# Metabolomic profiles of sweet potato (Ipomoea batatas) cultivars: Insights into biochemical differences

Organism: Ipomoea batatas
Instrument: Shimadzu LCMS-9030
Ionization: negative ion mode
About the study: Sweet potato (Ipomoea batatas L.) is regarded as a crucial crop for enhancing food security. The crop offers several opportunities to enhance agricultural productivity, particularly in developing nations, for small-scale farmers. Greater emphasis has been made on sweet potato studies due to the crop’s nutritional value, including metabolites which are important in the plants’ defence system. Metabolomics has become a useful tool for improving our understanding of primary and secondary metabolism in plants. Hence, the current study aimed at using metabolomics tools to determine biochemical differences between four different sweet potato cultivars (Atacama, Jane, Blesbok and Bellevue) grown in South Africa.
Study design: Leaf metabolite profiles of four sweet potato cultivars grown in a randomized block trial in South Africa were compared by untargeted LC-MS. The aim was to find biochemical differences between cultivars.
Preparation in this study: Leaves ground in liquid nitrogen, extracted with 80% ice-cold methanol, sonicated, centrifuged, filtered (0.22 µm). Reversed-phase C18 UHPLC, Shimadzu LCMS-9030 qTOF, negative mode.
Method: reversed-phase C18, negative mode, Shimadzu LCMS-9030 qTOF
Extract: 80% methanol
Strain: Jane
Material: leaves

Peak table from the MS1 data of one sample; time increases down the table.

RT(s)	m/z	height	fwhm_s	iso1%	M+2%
41	191.2410	1.2e3	6	-	-
41	191.3118	1.6e3	7	-	-
41	956.8809	1.4e3	5	-	-
41	666.9632	1.4e3	9	-	-
41	374.9973	1.1e3	14	-	-
41	912.9294	9.9e2	6	-	-
41	700.9417	9.0e2	8	-	-
41	241.0121	1.3e3	5	-	-
41	129.0188	3.1e3	11	-	-
41	415.0053	1.6e3	12	-	-
41	452.9676	1.5e3	4	-	-
42	364.9002	1.7e3	10	-	-
42	707.0193	1.2e3	9	-	-
42	862.8250	1.1e3	5	-	-
42	826.8675	1.0e3	7	-	-
42	191.1175	1.1e3	2	-	-
42	547.0386	3.2e3	10	-	-
42	459.9624	2.3e3	9	-	-
42	578.9036	2.1e3	9	-	-
42	498.9157	1.4e3	7	-	-
42	462.8718	9.8e2	7	-	-
42	712.9148	9.4e2	8	-	-
42	814.9791	9.0e2	6	-	-
42	918.9258	2.4e3	7	-	-
42	550.9310	1.1e3	5	-	-
43	460.9582	3.0e3	8	-	-
43	684.9567	1.1e3	8	-	-
43	191.4860	1.1e3	2	-	-
43	454.9737	1.0e3	6	-	-
43	824.8691	2.5e3	6	-	-
43	629.0060	1.5e3	9	-	-
43	482.9336	1.1e3	4	-	-
43	777.0226	1.0e3	7	-	-
43	692.8568	1.0e3	6	-	-
43	433.0026	3.2e3	9	-	-
43	594.8849	3.1e3	7	21	39
43	710.9183	2.0e3	8	34	-
43	728.8976	9.4e2	8	-	-
43	846.8425	1.1e3	6	-	-
43	101.0239	1.1e3	10	-	-
43	480.9368	2.2e3	10	-	-
43	502.9880	1.9e3	7	-	-
43	920.9270	1.2e3	6	-	-
44	540.9470	3.2e3	7	-	-
44	635.0045	2.8e3	6	31	-
44	597.0442	1.4e3	5	-	-
44	940.9000	1.3e3	6	-	-
44	542.9443	1.0e3	7	-	-
44	942.8998	9.1e2	4	-	-
44	902.9441	1.5e3	6	-	-
44	656.9829	1.2e3	6	-	-
44	880.9668	1.1e3	6	-	-
44	444.9735	2.0e3	6	-	-
44	786.9137	1.7e3	6	-	-
44	770.9310	1.1e3	7	-	-
44	531.0595	9.6e2	16	-	-
44	580.8998	9.3e2	6	-	-
45	473.9148	3.0e3	10	26	-
45	808.8875	1.7e3	7	-	-
45	558.9270	1.3e3	8	-	-
45	391.0693	1.1e3	13	-	-
45	703.8975	1.2e3	5	-	-
45	191.4404	9.5e2	1	-	-
45	443.9771	1.5e3	10	-	-
45	417.0193	1.5e3	11	-	-
45	591.0459	1.0e3	8	-	-
46	134.0468	1.2e3	10	-	-
46	310.9686	1.5e3	12	-	-
47	436.9638	1.7e3	12	-	-
47	444.9750	1.5e3	5	-	-
47	319.0546	9.8e2	15	-	-
47	453.1086	1.7e3	3	-	-
47	288.9881	1.4e3	9	-	-
47	399.0298	1.1e3	9	-	-
47	318.0582	1.7e3	8	-	-
47	384.9714	1.5e3	20	-	-
48	191.1170	1.9e3	10	-	-
48	337.0443	1.3e3	6	-	-
48	221.0301	1.2e3	5	-	-
48	348.9247	9.8e2	2	-	-
48	452.9743	1.2e3	7	-	-
48	427.0061	1.1e3	15	-	-
48	117.0190	2.0e3	6	-	-
48	191.3148	1.1e3	2	-	-
48	319.0514	1.1e3	2	-	-
48	513.1152	1.8e3	11	-	-
49	347.0191	2.2e3	14	-	-
49	453.1045	1.7e3	7	-	-
49	360.0718	1.1e3	9	-	-
49	459.1360	2.1e3	7	-	-
49	243.0576	9.2e2	3	-	-
49	147.0295	3.3e3	9	-	-
49	440.0813	1.7e3	11	-	-
49	586.0481	1.4e3	11	41	-
49	441.0776	9.6e2	7	-	-
49	191.2542	9.4e2	2	-	-
49	421.0397	2.3e3	10	-	-
49	431.1049	2.0e3	10	-	-
49	191.1549	1.2e3	2	-	-
50	377.9530	9.6e2	10	-	-
50	312.0911	9.4e2	7	-	-
51	415.1463	1.3e3	13	-	-
51	489.1470	8.9e2	9	-	-
51	322.1145	3.6e3	8	18	-
51	467.0503	9.6e2	6	-	-
51	555.1165	1.1e3	13	-	-
51	426.0226	8.8e2	16	-	-
52	389.1183	9.8e2	15	-	-
52	599.0655	8.9e2	5	-	-
53	370.0867	1.6e3	9	-	-
53	405.0642	1.2e3	9	-	-
53	462.1550	1.2e3	12	-	-
53	406.0300	9.6e2	2	-	-
53	471.0766	1.3e3	15	-	-
54	289.9368	1.4e3	14	-	-
54	135.0450	9.2e2	9	-	-
54	399.0346	9.2e2	2	-	-
54	309.1186	1.7e3	10	-	-
54	133.0504	9.8e2	5	-	-
55	360.1021	1.1e3	8	-	-
55	379.1067	9.3e2	3	-	-
55	347.0588	9.0e2	6	-	-
55	191.1236	1.4e3	1	-	-
55	301.0930	1.3e3	8	-	-
56	355.1248	1.3e3	7	-	-
56	373.0361	9.1e2	3	-	-
57	501.1466	1.9e3	10	-	-
57	243.0516	2.0e3	9	-	-
57	347.0986	1.3e3	6	-	-
57	457.0674	1.2e3	11	-	-
58	127.0033	1.1e3	9	-	-
58	332.0704	1.0e3	6	-	-
60	431.1007	9.0e2	2	-	-
61	397.0629	1.2e3	8	-	-
61	455.1014	1.1e3	22	-	-
62	411.0785	1.2e3	8	-	-
64	395.0292	3.3e3	11	-	-
64	336.1088	1.1e3	9	-	-
64	300.0208	1.8e3	8	-	-
65	274.9993	1.3e3	8	-	-
66	164.0715	2.6e3	7	-	-
66	282.0103	1.5e3	12	-	-
67	325.1140	9.9e2	9	-	-
67	273.0019	2.8e3	16	-	-
69	389.1112	1.1e3	12	-	-
69	237.0437	9.3e2	11	-	-
69	315.0725	2.3e3	15	-	-
70	254.9912	9.9e2	14	-	-
71	131.0345	1.1e3	6	-	-
72	304.1512	9.8e2	5	-	-
72	261.0074	1.7e3	10	-	-
73	311.1347	1.8e3	9	-	-
74	417.1994	1.5e3	10	-	-
75	504.1442	8.8e2	11	-	-
76	503.1413	3.3e3	13	-	-
76	347.0543	1.2e3	7	-	-
76	311.0769	9.8e2	7	-	-
76	374.0734	9.9e2	7	-	-
77	302.0596	9.1e2	4	-	-
78	438.0627	1.1e3	4	-	-
78	420.1448	1.4e3	9	-	-
78	353.1961	1.6e3	8	-	-
78	353.3827	1.3e3	1	-	-
79	353.2994	2.2e3	1	-	-
79	567.0971	1.4e3	11	-	-
79	598.0270	1.2e3	13	-	-
79	353.6772	1.0e3	4	-	-
79	353.2197	3.6e3	3	-	-
79	353.7121	1.0e3	1	-	-
80	353.5114	1.1e3	4	-	-
80	353.5787	1.0e3	1	-	-
80	353.7993	1.1e3	3	-	-
81	353.7343	1.1e3	2	-	-
81	392.0477	1.0e3	14	-	-
81	473.0401	3.1e3	20	22	-
81	465.0672	1.4e3	20	-	-
81	509.0920	8.8e2	6	-	-
81	707.3594	1.0e3	1	-	-
81	353.9819	1.0e3	2	-	-
81	353.0475	1.0e3	3	-	-
81	539.1176	9.9e2	17	-	-
82	707.3439	2.0e3	1	-	-
82	353.7872	1.1e3	2	-	-
82	218.1033	2.6e3	10	-	-
82	377.0793	1.9e3	24	-	-
82	353.8283	9.3e2	6	-	-
82	353.6367	1.6e3	6	-	-
83	411.0465	2.1e3	22	-	-
83	353.3680	1.1e3	6	-	-
83	353.2219	2.4e3	10	-	-
83	353.0122	1.2e3	2	-	-
83	353.4851	1.4e3	1	-	-
83	353.6507	1.3e3	7	-	-
83	495.9944	1.7e3	19	-	-
83	111.0084	1.1e3	10	-	-
84	433.0998	8.8e2	11	-	-
84	353.0223	1.2e3	2	-	-
84	370.0862	1.1e3	20	-	-
85	367.0671	1.2e3	16	-	-
85	487.1102	8.8e2	18	-	-
